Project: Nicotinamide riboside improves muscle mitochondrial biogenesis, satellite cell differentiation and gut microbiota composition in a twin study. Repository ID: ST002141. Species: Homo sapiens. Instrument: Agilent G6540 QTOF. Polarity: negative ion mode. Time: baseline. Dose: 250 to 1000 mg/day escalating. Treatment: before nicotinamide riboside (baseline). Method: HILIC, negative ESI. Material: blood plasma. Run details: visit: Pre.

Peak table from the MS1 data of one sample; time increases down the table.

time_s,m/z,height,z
510,574.997,1.1e3,-
510,654.991,1.1e3,-
511,584.997,1.5e3,-
511,636.999,1.4e3,-
511,360.990,1.2e3,-
511,586.995,1.1e3,-
511,522.995,1.6e3,-
511,548.997,1.3e3,-
511,334.993,1.3e3,-
511,226.990,1.3e3,-
511,378.993,1.2e3,-
511,698.999,1.2e3,-
511,398.993,1.1e3,-
511,662.998,1.1e3,-
512,485.001,1.4e3,-
512,406.995,1.4e3,-
512,426.991,1.3e3,-
512,494.991,1.1e3,-
513,352.988,1.5e3,-
513,328.988,1.5e3,-
513,480.995,1.3e3,-
513,492.995,1.2e3,-
513,644.997,1.2e3,-
513,278.989,1.1e3,-
513,650.999,1.3e3,-
513,713.001,1.3e3,-
514,470.994,1.5e3,-
514,366.985,1.3e3,-
514,462.996,1.2e3,-
514,582.997,1.7e3,-
514,746.996,1.2e3,-
515,404.995,1.5e3,-
515,554.996,1.4e3,-
515,687.002,1.3e3,-
515,305.003,1.1e3,-
516,340.994,1.6e3,-
516,667.001,1.1e3,-
516,420.996,1.4e3,-
516,448.994,1.4e3,-
516,510.992,1.3e3,-
516,378.999,1.2e3,-
516,625.001,1.1e3,-
517,619.000,1.3e3,-
517,306.995,1.2e3,-
517,487.001,1.1e3,-
517,336.990,1.6e3,-
517,665.002,1.5e3,-
517,384.992,1.4e3,-
517,588.995,1.3e3,-
517,549.001,1.0e3,-
518,616.997,1.6e3,-
518,468.991,1.4e3,-
518,514.996,1.3e3,-
518,344.989,1.3e3,-
518,606.996,1.3e3,-
518,474.994,1.3e3,-
518,432.998,1.1e3,-
519,372.990,1.1e3,-
519,628.999,1.3e3,-
519,476.987,1.3e3,-
519,482.999,1.1e3,-
519,254.989,1.1e3,-
520,382.996,1.6e3,-
520,498.995,1.5e3,-
520,378.995,1.3e3,-
520,530.994,1.2e3,-
520,442.992,1.2e3,-
520,242.989,1.2e3,-
520,495.000,1.2e3,-
520,522.992,1.1e3,-
520,815.003,1.1e3,-
520,284.997,1.1e3,-
521,436.990,1.4e3,-
521,551.000,1.2e3,-
521,655.001,1.2e3,-
521,685.002,1.2e3,-
521,362.993,1.1e3,-
521,791.002,1.1e3,-
521,342.988,1.3e3,-
521,316.987,1.3e3,-
521,332.998,1.3e3,-
521,811.000,1.1e3,-
521,410.990,1.1e3,-
521,312.992,1.1e3,-
521,240.991,1.1e3,-
522,226.978,1.4e3,-
522,691.003,1.3e3,-
522,748.999,1.2e3,-
522,784.999,1.1e3,-
522,759.001,1.1e3,-
522,731.001,1.1e3,-
522,444.987,1.1e3,-
522,341.000,1.7e3,-
522,256.987,1.7e3,-
522,368.992,1.6e3,-
522,490.995,1.6e3,-
522,769.004,1.3e3,-
522,506.992,1.2e3,-
522,633.004,1.2e3,-
522,524.995,1.1e3,-
523,346.995,1.3e3,-
523,686.998,1.2e3,-
523,607.000,1.1e3,-
523,724.998,1.1e3,-
523,608.997,1.0e3,-
524,250.995,1.2e3,-
524,602.999,1.2e3,-
524,729.001,1.3e3,-
524,624.996,1.2e3,-
525,683.002,1.4e3,-
525,536.998,1.3e3,-
525,486.996,1.3e3,-
525,380.996,1.2e3,-
525,648.997,1.1e3,-
525,1034.993,1.1e3,-
525,336.992,1.4e3,-
525,344.984,1.4e3,-
525,316.990,1.3e3,-
525,578.996,1.3e3,-
525,508.995,1.2e3,-
526,338.993,1.6e3,-
526,675.001,1.1e3,-
526,444.993,1.1e3,-
527,438.996,1.4e3,-
527,528.995,1.3e3,-
527,410.995,1.3e3,-
527,554.997,1.2e3,-
527,274.991,1.2e3,-
527,560.997,1.1e3,-
527,710.999,1.1e3,-
527,346.993,1.4e3,-
527,352.987,1.2e3,-
527,590.995,1.1e3,-
527,404.999,1.1e3,-
527,398.996,1.1e3,-
528,550.996,1.3e3,-
528,285.000,1.1e3,-
528,844.993,1.1e3,-
528,622.995,1.5e3,-
528,394.990,1.4e3,-
528,296.997,1.3e3,-
528,488.989,1.2e3,-
528,479.003,1.2e3,-
528,747.002,1.1e3,-
528,662.999,1.1e3,-
529,294.985,1.6e3,-
529,280.986,1.3e3,-
529,694.996,1.2e3,-
530,482.993,1.5e3,-
530,610.996,1.3e3,-
530,259.000,1.3e3,-
530,278.992,1.1e3,-
530,476.992,1.1e3,-
530,634.993,1.1e3,-
530,226.994,1.6e3,-
530,558.993,1.4e3,-
530,502.998,1.4e3,-
530,584.995,1.2e3,-
530,843.002,1.2e3,-
530,672.999,1.2e3,-
530,286.993,1.1e3,-
531,564.998,1.5e3,-
531,306.999,1.4e3,-
531,566.997,1.3e3,-
531,632.999,1.2e3,-
532,754.999,1.3e3,-
532,656.997,1.2e3,-
532,362.993,1.2e3,-
532,739.001,1.1e3,-
532,797.003,1.1e3,-
532,252.990,1.1e3,-
532,861.005,1.0e3,-
532,677.000,1.1e3,-
532,929.005,1.1e3,-
532,320.995,1.0e3,-
533,546.997,1.3e3,-
533,226.979,1.3e3,-
533,600.996,1.2e3,-
533,462.996,1.2e3,-
533,466.996,1.4e3,-
533,679.001,1.3e3,-
533,594.997,1.2e3,-
533,399.001,1.2e3,-
533,436.997,1.1e3,-
533,795.004,1.1e3,-
534,468.989,1.5e3,-
534,540.993,1.5e3,-
534,392.989,1.3e3,-
534,506.998,1.2e3,-
534,480.995,1.2e3,-
534,638.997,1.2e3,-
534,664.993,1.2e3,-
535,400.994,1.5e3,-
535,682.997,1.3e3,-
535,448.990,1.2e3,-
535,610.995,1.1e3,-
535,484.994,1.4e3,-
535,410.992,1.2e3,-
536,280.990,1.2e3,-
536,771.002,1.1e3,-
536,318.999,1.1e3,-
536,699.002,1.0e3,-
536,472.997,1.4e3,-
536,442.995,1.2e3,-
536,420.991,1.2e3,-
536,230.990,1.1e3,-
536,716.999,1.0e3,-
537,681.003,1.2e3,-
537,839.004,1.1e3,-
537,757.001,1.1e3,-
538,620.997,1.4e3,-
538,402.992,1.3e3,-
538,362.990,1.2e3,-
538,478.992,1.2e3,-
538,719.000,1.2e3,-
538,316.988,1.1e3,-
538,536.991,1.1e3,-
538,322.991,1.4e3,-
538,556.993,1.2e3,-
538,665.000,1.2e3,-
538,291.007,1.1e3,-
538,492.991,1.1e3,-
538,652.995,1.1e3,-
538,290.990,1.1e3,-
538,619.000,1.1e3,-
539,394.995,1.4e3,-
539,651.002,1.2e3,-
539,748.994,1.1e3,-
539,635.002,1.6e3,-
539,226.991,1.6e3,-
539,372.995,1.5e3,-
539,262.994,1.4e3,-
539,719.000,1.3e3,-
539,514.997,1.2e3,-
539,286.988,1.1e3,-
540,448.998,1.4e3,-
540,660.998,1.2e3,-
540,813.001,1.1e3,-
540,352.993,1.1e3,-
541,446.991,1.3e3,-
541,486.997,1.2e3,-
541,438.997,1.2e3,-
541,576.996,1.2e3,-
541,436.990,1.1e3,-
541,694.999,1.1e3,-
541,647.000,1.1e3,-
541,462.998,1.1e3,-
541,294.989,1.3e3,-
542,348.994,1.2e3,-
542,542.996,1.2e3,-
542,329.007,1.1e3,-
542,585.002,1.1e3,-
543,432.998,1.6e3,-
543,482.990,1.2e3,-
543,566.994,1.2e3,-
543,544.995,1.1e3,-
543,228.992,1.7e3,-
543,388.992,1.5e3,-
543,488.994,1.5e3,-
543,288.992,1.4e3,-
544,452.994,1.5e3,-
544,564.998,1.5e3,-
544,568.998,1.4e3,-
544,424.993,1.3e3,-
544,638.997,1.2e3,-
544,230.988,1.2e3,-
544,464.996,1.4e3,-
544,342.985,1.3e3,-
544,332.999,1.3e3,-
544,659.001,1.3e3,-
545,516.994,1.4e3,-
545,476.991,1.3e3,-
545,606.999,1.2e3,-
545,609.000,1.1e3,-
545,821.004,1.1e3,-
545,626.998,1.1e3,-
546,340.995,1.6e3,-
546,554.997,1.4e3,-
546,420.993,1.4e3,-
546,700.999,1.3e3,-
546,586.997,1.3e3,-
546,524.991,1.2e3,-
546,598.996,1.2e3,-
546,704.999,1.2e3,-
546,644.999,1.2e3,-
546,725.001,1.2e3,-
546,272.998,1.1e3,-
547,470.990,1.5e3,-
547,530.999,1.2e3,-
547,514.997,1.5e3,-
547,412.991,1.5e3,-
547,643.001,1.2e3,-
547,424.988,1.1e3,-
547,684.998,1.1e3,-
548,470.995,1.8e3,-
548,430.993,1.3e3,-
548,584.995,1.3e3,-
548,352.988,1.3e3,-
548,590.992,1.1e3,-
549,572.995,1.6e3,-
549,398.995,1.5e3,-
549,350.994,1.5e3,-
549,226.987,1.5e3,-
549,384.994,1.3e3,-
549,773.001,1.1e3,-
549,344.990,1.4e3,-
549,532.996,1.4e3,-
549,462.996,1.1e3,-
550,338.995,1.7e3,-
550,526.996,1.6e3,-
550,370.992,1.4e3,-
550,668.997,1.2e3,-
550,681.001,1.2e3,-
550,354.995,1.2e3,-
550,711.001,1.1e3,-
550,504.996,1.6e3,-
550,528.996,1.2e3,-
550,698.999,1.1e3,-
550,735.001,1.1e3,-
551,468.992,1.5e3,-
551,240.990,1.2e3,-
551,278.990,1.2e3,-
551,280.986,1.1e3,-
552,474.995,1.5e3,-
552,436.994,1.4e3,-
552,737.001,1.1e3,-
552,530.996,1.4e3,-
552,426.988,1.4e3,-
552,593.001,1.2e3,-
552,404.987,1.2e3,-
553,418.993,1.7e3,-
553,372.996,1.5e3,-
553,500.993,1.4e3,-
553,604.997,1.2e3,-
553,664.997,1.1e3,-
553,675.005,1.1e3,-
553,384.990,1.1e3,-
554,512.995,1.2e3,-
554,304.994,1.1e3,-
554,831.001,1.1e3,-
554,444.993,1.2e3,-
554,478.992,1.2e3,-
554,602.990,1.1e3,-
555,496.997,1.4e3,-
555,502.994,1.4e3,-
555,380.990,1.1e3,-
555,414.999,1.1e3,-
555,442.991,1.1e3,-
555,332.997,1.2e3,-
555,662.997,1.2e3,-
555,428.998,1.1e3,-
555,508.985,1.1e3,-
555,412.990,1.1e3,-
555,462.988,1.0e3,-
556,630.998,1.5e3,-
556,320.996,1.3e3,-
556,492.994,1.3e3,-
556,562.996,1.2e3,-
556,765.003,1.2e3,-
556,726.997,1.1e3,-
557,394.990,1.3e3,-
557,566.992,1.1e3,-
557,486.999,1.4e3,-
557,552.995,1.4e3,-
557,292.987,1.3e3,-
557,446.994,1.3e3,-
557,723.003,1.2e3,-
557,714.999,1.1e3,-
557,346.993,1.1e3,-
558,598.998,1.7e3,-
558,368.991,1.6e3,-
558,226.991,1.5e3,-
558,392.985,1.3e3,-
558,306.995,1.3e3,-
558,757.012,1.2e3,-
558,354.990,1.2e3,-
558,402.992,1.4e3,-
558,521.000,1.3e3,-
558,480.993,1.2e3,-
558,672.995,1.2e3,-
558,616.995,1.1e3,-
558,506.989,1.1e3,-
559,259.000,1.3e3,-
559,423.000,1.1e3,-
560,448.993,1.4e3,-
560,344.986,1.2e3,-
560,352.991,1.2e3,-
560,783.003,1.2e3,-
560,797.002,1.2e3,-
560,618.999,1.1e3,-
560,416.991,1.0e3,-
560,540.994,1.7e3,-
560,318.987,1.6e3,-
560,474.992,1.2e3,-
560,240.992,1.2e3,-
560,657.002,1.1e3,-
561,388.991,1.3e3,-
561,374.990,1.8e3,-
561,494.994,1.3e3,-
561,534.997,1.2e3,-
